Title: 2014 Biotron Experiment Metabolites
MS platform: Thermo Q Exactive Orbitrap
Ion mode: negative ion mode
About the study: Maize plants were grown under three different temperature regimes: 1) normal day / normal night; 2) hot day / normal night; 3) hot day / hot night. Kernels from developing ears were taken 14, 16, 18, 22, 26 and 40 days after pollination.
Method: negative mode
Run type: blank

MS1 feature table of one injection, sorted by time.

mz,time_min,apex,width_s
78.9584,2.92,3.3e4,5
370.8837,2.93,3.1e4,138
398.7952,2.94,1.6e4,21
112.9723,2.95,3.3e4,14
111.0085,2.95,2.6e4,36
322.8715,2.97,2.0e4,16
208.9167,2.98,3.0e4,201
113.0172,2.98,2.0e4,8
470.8856,2.99,1.6e4,4
222.9151,2.99,1.5e4,16
88.9783,2.99,4.1e4,7
190.8881,2.99,1.7e4,5
75.0081,3.00,8.0e4,23
134.9934,3.00,2.9e4,4
220.9390,3.01,1.1e5,278
256.9368,3.01,1.9e4,11
336.8580,3.02,1.7e4,2
308.9149,3.04,1.0e5,332
172.9700,3.04,2.3e4,19
138.9068,3.04,1.6e4,5
112.9822,3.04,4.6e4,36
249.9186,3.04,1.8e4,2
75.0081,3.05,7.5e4,17
84.0085,3.05,1.5e4,5
262.8920,3.06,2.9e4,39
120.0202,3.06,1.6e4,10
202.9691,3.07,3.0e4,34
114.0025,3.07,1.7e4,11
89.0103,3.08,2.4e4,4
98.9555,3.08,1.7e4,6
96.9597,3.08,1.8e5,31
324.9074,3.08,1.9e4,4
464.8686,3.08,1.6e4,11
112.9545,3.09,1.9e4,7
259.9187,3.09,1.6e4,2
134.9934,3.10,3.0e4,6
146.9610,3.11,1.8e5,7
88.9967,3.11,4.0e4,37
91.0126,3.11,3.8e4,48
132.8677,3.12,1.5e5,39
172.9403,3.12,7.4e4,313
392.8745,3.12,2.3e4,7
228.9597,3.13,1.0e5,278
78.9585,3.13,3.7e4,23
89.0098,3.13,2.9e4,35
89.9908,3.15,1.9e5,40
146.9610,3.15,1.7e5,4
88.9784,3.15,3.7e4,12
90.9932,3.16,5.3e4,4
240.9103,3.17,6.0e4,277
312.8948,3.17,1.7e4,10
111.0086,3.17,1.7e4,2
90.9919,3.18,7.7e4,9
112.9536,3.18,2.1e4,24
242.9057,3.18,4.3e4,36
160.8926,3.18,1.9e4,4
219.8926,3.18,1.6e4,11
306.8983,3.20,2.3e4,6
374.9049,3.21,1.8e4,5
143.0349,3.21,1.7e4,4
333.9144,3.22,1.7e4,8
146.9610,3.24,1.7e5,5
91.0258,3.25,2.5e4,57
113.0169,3.25,2.1e4,53
160.9400,3.25,1.7e4,6
374.8857,3.25,1.8e4,12
112.9822,3.26,4.6e4,14
302.8983,3.26,1.8e4,4
92.0065,3.27,1.6e5,5
190.8880,3.27,1.7e4,6
247.9225,3.28,1.6e4,6
111.0085,3.28,3.3e4,15
228.9400,3.28,1.8e4,25
156.9627,3.29,1.7e4,19
118.9515,3.29,2.1e4,2
146.9610,3.30,1.6e5,2
100.0036,3.30,1.1e5,34
89.0053,3.30,1.5e4,7
96.9597,3.31,1.8e5,29
75.0081,3.31,7.8e4,4
160.9178,3.31,2.1e4,21
146.9610,3.32,1.5e5,1
302.8985,3.33,2.0e4,3
78.9585,3.34,3.8e4,36
164.9052,3.34,1.6e4,10
366.8612,3.34,1.5e4,5
318.8295,3.35,4.3e4,353
217.0350,3.35,1.9e4,9
520.9093,3.37,1.8e4,14
470.8856,3.37,1.7e4,7
112.9724,3.38,3.1e4,2
134.9933,3.38,2.0e4,2
92.0065,3.39,1.8e5,7
438.8715,3.39,1.6e4,5
292.9504,3.39,1.6e4,27
340.9368,3.39,1.5e4,5
186.9172,3.39,2.0e4,7
390.9007,3.41,2.0e4,8
138.9068,3.41,1.9e4,23
444.8891,3.42,2.2e4,20
